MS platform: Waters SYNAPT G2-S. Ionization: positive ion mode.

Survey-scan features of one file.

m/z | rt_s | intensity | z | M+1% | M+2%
246.862 | 35 | 5.0e4 | 1 | 6 | 12
264.872 | 35 | 1.2e4 | 1 | 9 | 16
218.867 | 35 | 7.5e3 | 1 | 7 | 20
318.792 | 35 | 5.8e3 | - | - | -
254.856 | 35 | 5.1e3 | - | - | -
113.964 | 35 | 4.8e3 | 1 | 5 | -
244.867 | 35 | 4.7e3 | - | - | -
172.862 | 35 | 4.2e3 | - | - | -
245.865 | 35 | 3.8e3 | - | - | -
217.104 | 264 | 6.9e3 | 1 | 9 | 2
261.131 | 333 | 6.3e3 | 1 | 14 | -
249.157 | 346 | 3.1e4 | 1 | 13 | -
227.175 | 347 | 8.3e3 | - | - | -
265.131 | 350 | 5.0e3 | - | - | -
305.157 | 376 | 1.0e4 | 1 | 12 | 3
171.099 | 399 | 5.4e3 | 1 | 7 | 2
349.183 | 403 | 1.6e4 | 1 | 15 | 2
393.208 | 418 | 1.7e4 | 1 | 18 | 4
215.125 | 421 | 2.6e4 | 1 | 10 | 1
437.234 | 430 | 1.8e4 | 1 | 18 | 4
239.088 | 431 | 1.2e4 | 1 | 11 | -
182.191 | 436 | 5.9e3 | 1 | 13 | -
481.262 | 439 | 1.7e4 | 1 | 19 | 3
525.287 | 447 | 1.5e4 | 1 | 24 | 5
569.312 | 453 | 1.3e4 | 1 | 23 | -
296.151 | 453 | 5.7e3 | 2 | 30 | -
475.324 | 459 | 4.8e5 | 1 | 19 | 2
453.342 | 459 | 6.0e4 | 1 | 23 | 4
491.297 | 459 | 9.4e3 | 1 | 26 | 10
613.339 | 459 | 9.2e3 | 1 | 26 | 7
318.163 | 459 | 8.3e3 | 2 | 35 | -
495.276 | 460 | 4.3e3 | 1 | 21 | -
340.177 | 463 | 1.2e4 | 2 | 37 | -
657.366 | 463 | 7.3e3 | 1 | 29 | 8
539.302 | 467 | 5.2e3 | 1 | 26 | -
229.140 | 468 | 7.5e4 | 1 | 9 | 1
362.190 | 469 | 1.2e4 | 2 | 35 | -
701.391 | 469 | 5.4e3 | 1 | 31 | 10
583.329 | 471 | 5.3e3 | 1 | 23 | -
384.203 | 472 | 1.4e4 | 2 | 35 | -
273.166 | 472 | 1.1e4 | 1 | 12 | 2
745.416 | 472 | 5.0e3 | 1 | 30 | 9
241.203 | 474 | 4.5e3 | 2 | 37 | -
325.171 | 475 | 4.5e3 | 2 | 28 | -
185.115 | 476 | 2.1e4 | 1 | 9 | -
406.216 | 476 | 1.6e4 | 2 | 35 | -
311.182 | 476 | 5.1e3 | 1 | 14 | -
627.354 | 476 | 4.0e3 | 1 | 35 | -
161.096 | 478 | 4.9e3 | 1 | 11 | -
428.229 | 480 | 1.8e4 | 2 | 42 | -
347.185 | 480 | 5.0e3 | 2 | 34 | -
233.078 | 483 | 3.5e4 | 1 | 12 | 1
450.242 | 483 | 1.8e4 | 2 | 39 | -
369.198 | 484 | 5.1e3 | 2 | 33 | -
472.256 | 485 | 1.7e4 | 2 | 46 | -
391.211 | 488 | 5.8e3 | 2 | 37 | -
494.268 | 489 | 1.7e4 | 2 | 45 | -
223.131 | 489 | 4.4e3 | 1 | 15 | -
227.126 | 489 | 4.1e3 | 1 | 13 | -
516.281 | 491 | 1.7e4 | 2 | 45 | -
413.224 | 491 | 6.4e3 | 2 | 42 | -
140.068 | 491 | 3.8e3 | 1 | 8 | -
538.295 | 493 | 1.3e4 | 2 | 53 | -
435.237 | 493 | 7.6e3 | 2 | 40 | -
366.526 | 493 | 4.5e3 | 3 | 55 | -
560.308 | 496 | 1.3e4 | 2 | 51 | -
457.251 | 497 | 7.8e3 | 2 | 41 | -
381.202 | 497 | 6.4e3 | 3 | 50 | -
582.322 | 498 | 1.4e4 | 2 | 55 | -
395.877 | 498 | 9.3e3 | 3 | 65 | -
479.264 | 499 | 8.3e3 | 2 | 42 | -
410.552 | 500 | 9.7e3 | 3 | 61 | -
604.334 | 500 | 9.6e3 | 2 | 61 | -
501.277 | 501 | 8.5e3 | 2 | 55 | -
425.227 | 502 | 6.7e3 | 3 | 61 | -
626.347 | 502 | 4.5e3 | 2 | 70 | -
523.290 | 503 | 9.1e3 | 2 | 53 | -
439.904 | 503 | 4.1e3 | 3 | 62 | -
331.208 | 504 | 6.5e3 | 1 | 21 | -
545.301 | 505 | 9.0e3 | 2 | 59 | -
567.316 | 506 | 7.2e3 | 2 | 58 | -
301.075 | 509 | 5.9e3 | - | - | -
276.990 | 516 | 9.0e3 | 1 | 12 | 11
183.136 | 516 | 4.4e3 | - | - | -
227.126 | 518 | 7.4e3 | - | - | -
259.094 | 518 | 3.8e3 | 1 | 14 | -
1036.903 | 523 | 4.5e3 | 2 | 101 | -
982.176 | 523 | 4.4e3 | - | - | -
981.278 | 523 | 3.8e3 | - | - | -
981.328 | 523 | 3.8e3 | - | - | -
241.140 | 524 | 6.7e3 | - | - | -
936.362 | 524 | 6.6e3 | - | - | -
984.434 | 524 | 5.5e3 | - | - | -
1037.792 | 524 | 5.4e3 | 2 | 150 | -
1036.847 | 524 | 5.0e3 | 1 | 95 | 108
1035.851 | 524 | 4.6e3 | - | - | -
982.220 | 524 | 4.5e3 | - | - | -
982.332 | 524 | 4.5e3 | - | - | -
1035.795 | 524 | 4.4e3 | - | - | -
1099.126 | 524 | 4.3e3 | - | - | -
981.436 | 524 | 4.2e3 | - | - | -
982.267 | 524 | 4.2e3 | - | - | -
1097.838 | 524 | 4.1e3 | 1 | 101 | -
1037.018 | 524 | 4.1e3 | - | - | -
1036.624 | 524 | 4.0e3 | - | - | -
934.314 | 524 | 4.0e3 | 2 | 166 | -
933.165 | 524 | 3.8e3 | - | - | -
933.312 | 524 | 3.8e3 | - | - | -
1036.955 | 524 | 3.7e3 | - | - | -
984.750 | 525 | 1.5e4 | 1 | 53 | -
984.697 | 525 | 1.4e4 | 1 | 60 | -
985.013 | 525 | 1.3e4 | - | - | -
983.959 | 525 | 1.1e4 | - | - | -
935.513 | 525 | 9.6e3 | 1 | 50 | -
1100.720 | 525 | 9.1e3 | 1 | 60 | -
983.699 | 525 | 8.7e3 | - | - | -
1100.838 | 525 | 8.4e3 | 1 | 61 | -
1169.016 | 525 | 8.3e3 | 2 | 91 | -
984.541 | 525 | 8.0e3 | 1 | 88 | -
934.762 | 525 | 7.1e3 | 2 | 71 | -
1038.177 | 525 | 6.5e3 | 3 | 148 | -
1039.076 | 525 | 6.4e3 | 3 | 218 | -
985.434 | 525 | 6.1e3 | - | - | -
1168.887 | 525 | 5.9e3 | 2 | 165 | -
982.900 | 525 | 5.8e3 | 3 | 91 | -
985.855 | 525 | 5.8e3 | - | - | -
1101.310 | 525 | 5.6e3 | - | - | -
1037.568 | 525 | 5.5e3 | 2 | 93 | -
934.912 | 525 | 5.5e3 | 2 | 141 | -
1101.135 | 525 | 5.4e3 | - | - | -
1167.934 | 525 | 5.3e3 | 3 | 156 | -
1100.014 | 525 | 5.3e3 | 1 | 95 | -
984.378 | 525 | 5.3e3 | - | - | -
1100.080 | 525 | 5.2e3 | 3 | 213 | -
983.281 | 525 | 5.2e3 | - | - | -
983.008 | 525 | 5.0e3 | 3 | 91 | -
1036.737 | 525 | 5.0e3 | 2 | 81 | -
891.154 | 525 | 4.9e3 | - | - | -
935.012 | 525 | 4.9e3 | - | - | -
1170.071 | 525 | 4.8e3 | 3 | 111 | -
1169.953 | 525 | 4.6e3 | 2 | 106 | -
982.433 | 525 | 4.5e3 | 1 | 93 | -
982.799 | 525 | 4.4e3 | - | - | -
982.112 | 525 | 4.2e3 | - | - | -
1098.952 | 525 | 3.9e3 | - | - | -
1167.694 | 525 | 3.8e3 | 2 | 213 | -
1097.720 | 525 | 3.8e3 | 1 | 99 | -
933.207 | 525 | 3.7e3 | - | - | -
936.066 | 525 | 3.7e3 | 3 | 156 | -
1097.895 | 525 | 3.7e3 | 1 | 100 | -
984.802 | 526 | 1.5e4 | 1 | 44 | -
984.909 | 526 | 1.4e4 | 1 | 43 | -
1039.568 | 526 | 1.4e4 | 1 | 46 | -
1100.543 | 526 | 1.3e4 | 1 | 34 | -
1100.483 | 526 | 1.3e4 | 1 | 48 | -
984.642 | 526 | 1.0e4 | 1 | 71 | -
983.854 | 526 | 1.0e4 | - | - | -
984.594 | 526 | 1.0e4 | 1 | 76 | -
1169.264 | 526 | 9.9e3 | 1 | 59 | -
935.763 | 526 | 9.8e3 | 2 | 66 | -
983.801 | 526 | 9.8e3 | - | - | -
935.562 | 526 | 9.8e3 | 1 | 57 | -
1100.366 | 526 | 9.7e3 | 1 | 60 | -
983.749 | 526 | 9.5e3 | - | - | -
1099.599 | 526 | 9.2e3 | - | - | -
1100.776 | 526 | 9.0e3 | 1 | 55 | -
1099.424 | 526 | 8.7e3 | - | - | -
1099.660 | 526 | 8.6e3 | 1 | 95 | 72
1099.485 | 526 | 8.6e3 | - | - | -
984.066 | 526 | 8.6e3 | 1 | 78 | 52
984.115 | 526 | 8.3e3 | 1 | 80 | -
1100.896 | 526 | 7.7e3 | 1 | 62 | -
984.171 | 526 | 7.5e3 | 1 | 70 | -
984.326 | 526 | 7.4e3 | 2 | 103 | -
1099.779 | 526 | 7.3e3 | - | - | -
934.710 | 526 | 7.1e3 | 2 | 70 | -
1099.721 | 526 | 7.1e3 | - | - | -
1099.369 | 526 | 7.0e3 | - | - | -
934.660 | 526 | 6.8e3 | 2 | 59 | -
983.641 | 526 | 6.8e3 | - | - | -
1100.249 | 526 | 6.7e3 | 1 | 59 | -
985.385 | 526 | 6.6e3 | - | - | -
984.220 | 526 | 6.6e3 | 1 | 75 | -
1100.188 | 526 | 6.6e3 | 1 | 74 | -
1100.955 | 526 | 6.3e3 | 1 | 52 | -
1099.305 | 526 | 6.3e3 | - | - | -
1099.839 | 526 | 6.2e3 | - | - | -
1168.014 | 526 | 6.1e3 | 2 | 73 | -
1039.062 | 526 | 5.9e3 | 3 | 237 | -
890.965 | 526 | 5.8e3 | - | - | -
1099.251 | 526 | 5.7e3 | - | - | -
1099.955 | 526 | 5.6e3 | 3 | 145 | -
984.398 | 526 | 5.5e3 | - | - | -
984.278 | 526 | 5.3e3 | 1 | 99 | -
1037.621 | 526 | 5.2e3 | 3 | 101 | -
1168.830 | 526 | 5.1e3 | 2 | 178 | -
983.322 | 526 | 5.0e3 | 3 | 97 | -
982.282 | 526 | 4.9e3 | - | - | -
1166.144 | 526 | 4.9e3 | 1 | 77 | -
1101.250 | 526 | 4.9e3 | - | - | -
891.108 | 526 | 4.8e3 | - | - | -
1098.658 | 526 | 4.8e3 | - | - | -
983.595 | 526 | 4.8e3 | - | - | -
982.539 | 526 | 4.8e3 | 1 | 95 | -
1099.185 | 526 | 4.8e3 | - | - | -
1168.567 | 526 | 4.5e3 | 2 | 155 | -
1167.829 | 526 | 4.5e3 | 2 | 166 | -
1098.484 | 526 | 4.4e3 | - | - | -
983.578 | 526 | 4.3e3 | 3 | 235 | -
1098.539 | 526 | 4.1e3 | - | - | -
983.427 | 526 | 4.1e3 | - | - | -
1099.073 | 526 | 4.1e3 | - | - | -
982.697 | 526 | 4.0e3 | 3 | 107 | -
1170.571 | 526 | 4.0e3 | - | - | -
982.126 | 526 | 4.0e3 | - | - | -
890.342 | 526 | 3.9e3 | - | - | -
891.011 | 526 | 3.9e3 | - | - | -
890.915 | 526 | 3.9e3 | 3 | 109 | -
934.211 | 526 | 3.9e3 | - | - | -
982.866 | 526 | 3.8e3 | - | - | -
936.160 | 526 | 3.8e3 | 2 | 114 | -
890.250 | 526 | 3.7e3 | - | - | -
1169.833 | 526 | 3.7e3 | 2 | 156 | -
1100.603 | 527 | 1.2e4 | 1 | 52 | -
1038.570 | 527 | 1.1e4 | - | - | -
935.663 | 527 | 1.0e4 | 1 | 42 | -
1100.313 | 527 | 7.7e3 | 3 | 133 | -
1101.424 | 527 | 6.9e3 | - | - | -
1040.182 | 527 | 6.9e3 | 3 | 102 | -
984.522 | 527 | 6.7e3 | 3 | 211 | -
985.586 | 527 | 6.3e3 | - | - | -
1169.124 | 527 | 6.2e3 | 3 | 135 | -
1167.956 | 527 | 6.1e3 | 2 | 92 | -
934.611 | 527 | 5.8e3 | 2 | 91 | -
1168.055 | 527 | 5.6e3 | 3 | 122 | -
1168.211 | 527 | 5.6e3 | - | - | -
1099.896 | 527 | 5.5e3 | - | - | -
1039.903 | 527 | 5.5e3 | 3 | 134 | -
1169.000 | 527 | 5.4e3 | 3 | 168 | -
1040.677 | 527 | 5.2e3 | - | - | -
1101.545 | 527 | 5.1e3 | - | - | -
983.171 | 527 | 5.0e3 | 3 | 115 | -
1169.759 | 527 | 5.0e3 | 2 | 119 | -
982.745 | 527 | 4.8e3 | - | - | -
982.960 | 527 | 4.8e3 | - | - | -
1036.794 | 527 | 4.7e3 | - | - | -
891.061 | 527 | 4.7e3 | - | - | -
982.379 | 527 | 4.6e3 | 1 | 89 | -
1099.197 | 527 | 4.5e3 | 3 | 182 | -
1098.790 | 527 | 4.4e3 | - | - | -
890.202 | 527 | 4.2e3 | - | - | -
1038.118 | 527 | 4.2e3 | 3 | 271 | -
985.210 | 527 | 4.2e3 | 3 | 167 | -
1168.462 | 527 | 4.2e3 | 2 | 132 | -
1166.385 | 527 | 4.0e3 | 2 | 96 | -
1098.246 | 527 | 4.0e3 | - | - | -
1098.425 | 527 | 3.9e3 | 3 | 131 | -
982.520 | 527 | 3.9e3 | 2 | 111 | -
1166.013 | 527 | 3.7e3 | - | - | -
261.109 | 528 | 4.6e4 | 1 | 12 | -
984.959 | 528 | 1.2e4 | 1 | 44 | -
984.488 | 528 | 6.8e3 | 3 | 113 | -
984.995 | 528 | 6.4e3 | 2 | 120 | -
1100.133 | 528 | 4.9e3 | - | - | -
934.563 | 528 | 4.9e3 | 2 | 100 | -
1169.476 | 528 | 4.8e3 | - | - | -
1038.133 | 528 | 4.8e3 | 3 | 236 | -
983.064 | 528 | 4.6e3 | - | - | -
1169.615 | 528 | 4.5e3 | - | - | -
1037.073 | 528 | 4.3e3 | - | - | -
1037.180 | 528 | 4.3e3 | 3 | 122 | -
1169.030 | 528 | 4.2e3 | 2 | 104 | -
1037.002 | 528 | 4.2e3 | 3 | 95 | -
1101.176 | 528 | 4.2e3 | - | - | -
1101.074 | 528 | 4.0e3 | - | - | -
986.018 | 528 | 3.9e3 | - | - | -
1098.306 | 528 | 3.7e3 | - | - | -
1167.120 | 528 | 3.7e3 | 2 | 112 | -
1167.399 | 529 | 4.3e3 | 2 | 98 | -
1170.021 | 529 | 4.3e3 | - | - | -
1037.374 | 529 | 3.9e3 | 3 | 126 | -
1169.901 | 529 | 3.9e3 | - | - | -
1168.030 | 531 | 4.8e3 | 3 | 117 | -
1170.766 | 531 | 4.3e3 | - | - | -
1170.171 | 531 | 4.1e3 | - | - | -
1167.260 | 531 | 4.1e3 | 2 | 102 | -
1167.588 | 531 | 4.0e3 | 2 | 143 | -
1167.941 | 532 | 6.0e3 | - | - | -
1168.861 | 532 | 5.2e3 | - | - | -
1168.961 | 532 | 5.2e3 | - | - | -
1039.362 | 532 | 5.2e3 | - | - | -
1039.579 | 532 | 4.8e3 | - | - | -
1169.422 | 532 | 4.4e3 | - | - | -
1100.348 | 532 | 4.1e3 | - | - | -
245.078 | 533 | 1.1e4 | - | - | -
213.145 | 533 | 1.0e4 | - | - | -
1050.472 | 533 | 4.9e3 | - | - | -
1181.824 | 533 | 4.4e3 | - | - | -
1169.010 | 533 | 4.3e3 | - | - | -
1168.239 | 533 | 4.2e3 | 1 | 107 | -
1099.362 | 533 | 3.9e3 | - | - | -
1170.223 | 534 | 5.0e3 | - | - | -
1112.376 | 534 | 4.7e3 | - | - | -
1169.776 | 534 | 4.5e3 | - | - | -
1166.707 | 534 | 4.3e3 | - | - | -
1181.971 | 534 | 4.1e3 | - | - | -
1050.626 | 534 | 3.7e3 | - | - | -
1169.681 | 534 | 3.7e3 | - | - | -
1180.338 | 535 | 4.3e3 | - | - | -
1167.021 | 535 | 3.9e3 | - | - | -
1100.525 | 535 | 3.8e3 | - | - | -
1168.905 | 535 | 3.8e3 | - | - | -
1180.779 | 535 | 3.7e3 | 2 | 85 | -
1050.635 | 535 | 3.7e3 | - | - | -
1168.986 | 536 | 4.6e3 | - | - | -
1112.197 | 536 | 4.4e3 | - | - | -
1183.552 | 536 | 3.7e3 | - | - | -
1169.816 | 536 | 3.7e3 | - | - | -
1181.638 | 537 | 4.1e3 | - | - | -
1181.708 | 537 | 3.9e3 | - | - | -
1179.441 | 537 | 3.9e3 | - | - | -
1098.550 | 537 | 3.7e3 | - | - | -
1039.290 | 542 | 3.8e3 | - | - | -
282.203 | 543 | 1.7e4 | - | - | -
250.177 | 543 | 8.4e3 | - | - | -
1112.434 | 543 | 3.9e3 | - | - | -
1038.456 | 546 | 4.0e3 | - | - | -
984.756 | 546 | 3.7e3 | - | - | -
1038.514 | 548 | 4.1e3 | - | - | -
214.253 | 550 | 8.9e3 | - | - | -
337.245 | 554 | 4.7e3 | - | - | -
200.237 | 554 | 3.7e3 | - | - | -
230.247 | 555 | 5.7e4 | 1 | 15 | -
350.987 | 555 | 8.5e3 | - | - | -
348.989 | 555 | 8.4e3 | - | - | -
194.117 | 556 | 8.5e3 | - | - | -
271.187 | 557 | 6.0e3 | - | - | -
257.117 | 558 | 5.6e3 | - | - | -
237.145 | 558 | 4.7e3 | - | - | -
288.252 | 559 | 3.6e4 | 1 | 16 | -
310.235 | 559 | 7.2e3 | - | - | -
269.171 | 559 | 5.1e3 | - | - | -
304.299 | 560 | 1.2e4 | - | - | -
244.263 | 563 | 1.4e4 | 1 | 14 | -
249.156 | 564 | 3.9e3 | - | - | -
337.103 | 566 | 8.5e4 | 1 | 16 | -
167.070 | 566 | 7.9e3 | - | - | -
149.060 | 566 | 4.8e3 | - | - | -
291.192 | 567 | 3.9e3 | - | - | -
253.141 | 568 | 1.4e4 | - | - | -
275.161 | 568 | 4.9e3 | - | - | -
453.166 | 569 | 4.8e3 | - | - | -
239.162 | 570 | 8.6e4 | 1 | 11 | -
437.192 | 570 | 2.8e4 | 1 | 23 | 4
273.109 | 571 | 1.2e4 | - | - | -
219.174 | 572 | 1.9e4 | 1 | 17 | -
242.284 | 572 | 4.6e3 | - | - | -
355.245 | 572 | 4.1e3 | - | - | -
259.166 | 573 | 7.7e3 | 1 | 16 | -
225.146 | 575 | 4.5e3 | - | - | -
251.125 | 575 | 4.0e3 | - | - | -
258.279 | 576 | 3.2e4 | 1 | 16 | -
374.326 | 577 | 2.3e4 | 1 | 21 | -
316.284 | 579 | 8.4e3 | - | - | -
241.177 | 580 | 1.9e5 | 1 | 10 | -
249.182 | 581 | 4.0e4 | 1 | 13 | -
329.279 | 581 | 1.3e4 | 1 | 17 | -
452.869 | 581 | 8.3e3 | - | - | -
359.240 | 581 | 8.1e3 | - | - | -
454.866 | 581 | 6.5e3 | - | - | -
209.190 | 581 | 5.2e3 | - | - | -
311.153 | 581 | 4.0e3 | 1 | 15 | -
283.187 | 582 | 4.7e3 | 1 | 21 | -
357.146 | 584 | 9.1e3 | - | - | -
349.059 | 584 | 4.8e3 | - | - | -
400.340 | 584 | 4.4e3 | - | - | -
197.084 | 584 | 3.8e3 | - | - | -
293.208 | 585 | 4.2e4 | 1 | 14 | -
307.094 | 585 | 8.1e3 | - | - | -
485.251 | 585 | 4.5e3 | 1 | 32 | -
282.279 | 585 | 4.5e3 | - | - | -
345.275 | 585 | 3.8e3 | - | - | -
617.328 | 586 | 1.2e4 | 1 | 30 | -
268.099 | 586 | 1.0e4 | 1 | 17 | 9
573.303 | 586 | 7.5e3 | 1 | 34 | -
529.277 | 586 | 5.9e3 | 1 | 37 | -
229.111 | 586 | 3.9e3 | - | - | -
749.405 | 587 | 7.6e4 | 1 | 32 | 8
337.235 | 587 | 3.9e4 | 1 | 16 | -
705.381 | 587 | 3.7e4 | 1 | 32 | 7
386.198 | 587 | 2.6e4 | 2 | 37 | -
285.203 | 587 | 2.2e4 | 1 | 17 | -
661.354 | 587 | 1.8e4 | 1 | 37 | 8
284.331 | 587 | 8.4e3 | 1 | 20 | -
235.169 | 587 | 6.5e3 | - | - | -
211.101 | 587 | 6.2e3 | - | - | -
727.425 | 587 | 6.0e3 | 1 | 43 | -
364.185 | 587 | 5.2e3 | 2 | 36 | -
365.277 | 588 | 2.0e5 | 1 | 16 | 2
793.433 | 588 | 7.3e4 | 1 | 37 | 9
